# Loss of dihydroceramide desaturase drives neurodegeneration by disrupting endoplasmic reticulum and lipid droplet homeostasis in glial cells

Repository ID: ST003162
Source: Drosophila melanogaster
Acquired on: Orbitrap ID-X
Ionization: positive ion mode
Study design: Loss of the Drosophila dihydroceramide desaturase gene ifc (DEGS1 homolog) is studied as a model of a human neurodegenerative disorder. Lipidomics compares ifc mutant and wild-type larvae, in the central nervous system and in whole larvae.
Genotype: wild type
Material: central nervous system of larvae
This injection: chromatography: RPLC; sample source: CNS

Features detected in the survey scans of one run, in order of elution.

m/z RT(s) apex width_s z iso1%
305.912 1165 4.5e4 198 - -
548.504 1166 2.7e4 5 - -
626.234 1169 2.6e4 6 - -
624.236 1170 6.5e4 6 1 58
595.586 1170 5.4e4 5 - -
616.564 1171 4.3e4 6 1 43
594.582 1172 1.2e5 6 - -
576.571 1172 5.8e4 6 1 52
949.301 1177 1.4e5 5 1 83
963.317 1177 4.0e4 5 1 81
922.290 1178 1.3e5 5 1 93
758.606 1178 3.5e4 5 - -
1261.371 1179 1.4e5 6 1 116
716.640 1185 3.1e4 5 1 44
721.595 1185 3.1e4 5 1 45
782.603 1186 1.4e5 6 1 51
804.585 1186 6.2e4 6 1 52
616.583 1187 4.4e4 7 - -
217.105 1187 4.7e4 119 - -
637.635 1187 4.0e4 7 1 45
651.651 1187 7.7e4 7 1 45
615.580 1188 9.7e4 7 - -
1113.333 1194 6.7e4 4 - -
1114.334 1194 7.5e4 4 1 88
1086.322 1194 6.7e4 4 1 91
1127.349 1194 3.6e4 4 1 88
208.181 1196 2.8e4 12 - -
721.595 1198 6.7e4 6 1 52
716.640 1198 9.0e4 6 1 44
744.671 1198 7.1e4 6 1 48
681.603 1198 2.5e4 6 - -
619.527 1203 1.5e5 5 1 41
628.374 1203 6.3e4 7 1 44
681.497 1203 3.3e4 6 1 41
642.603 1203 2.7e4 5 - -
614.572 1204 7.7e4 5 - -
687.515 1204 3.5e4 6 - -
535.505 1204 3.2e4 10 - -
579.535 1204 3.2e4 6 1 38
677.486 1204 2.6e4 5 - -
645.543 1207 4.7e4 5 1 53
640.587 1208 5.3e4 5 1 45
1301.359 1209 2.8e4 4 - -
1335.389 1210 1.2e5 5 1 113
1026.319 1215 4.4e4 5 1 72
1023.320 1216 1.1e5 5 1 85
996.309 1216 9.5e4 5 1 97
1037.335 1216 3.7e4 4 1 91
814.284 1217 5.0e4 5 1 64
789.229 1217 4.4e4 6 1 41
799.248 1217 5.2e4 5 1 65
786.253 1217 1.5e5 5 1 62
278.893 1217 3.0e4 226 - -
828.300 1218 2.5e4 4 1 76
698.255 1221 1.6e5 6 1 62
1410.943 1223 2.5e4 6 - -
945.809 1226 2.8e4 6 - -
923.827 1227 3.6e4 4 1 61
1160.341 1227 2.6e4 6 - -
940.853 1227 4.2e4 6 1 72
1161.342 1227 4.3e4 5 1 76
968.885 1228 5.0e4 6 1 78
1436.958 1228 4.5e4 6 1 96
1187.352 1228 3.8e4 4 1 106
208.181 1234 3.6e4 15 - -
1462.973 1235 2.8e4 7 - -
1463.977 1237 2.6e4 7 - -
251.223 1237 2.6e4 13 - -
1374.378 1237 4.6e4 4 1 48
1410.409 1238 1.3e5 5 1 126
1409.408 1238 9.0e4 5 - -
938.838 1238 2.7e4 6 1 65
223.192 1238 2.5e4 13 - -
1386.942 1240 4.8e4 7 1 77
708.734 1240 2.7e4 6 - -
744.592 1242 3.4e4 6 1 52
1418.917 1245 2.9e4 8 - -
1412.958 1247 9.4e4 8 1 99
1097.338 1248 6.0e4 4 1 82
1070.327 1248 5.3e4 5 1 98
1417.913 1249 3.4e4 7 - -
1112.354 1249 2.7e4 5 1 90
253.239 1249 8.0e4 32 - -
625.644 1249 3.4e4 17 - -
732.536 1251 6.7e4 5 - -
607.566 1251 5.2e4 4 - -
715.546 1251 4.4e4 5 - -
572.395 1251 4.1e4 8 1 46
341.305 1251 3.9e4 5 - -
1272.127 1251 3.5e4 4 1 62
1355.831 1251 3.3e4 5 1 73
642.603 1251 1.6e5 5 1 52
750.407 1251 6.4e4 7 1 56
707.491 1251 6.3e4 8 1 42
670.634 1251 5.7e4 5 1 34
618.513 1251 2.5e4 7 - -
716.551 1252 3.3e4 8 - -
648.562 1252 8.3e4 6 1 27
733.540 1252 3.3e4 5 - -
663.532 1252 2.8e4 5 1 62
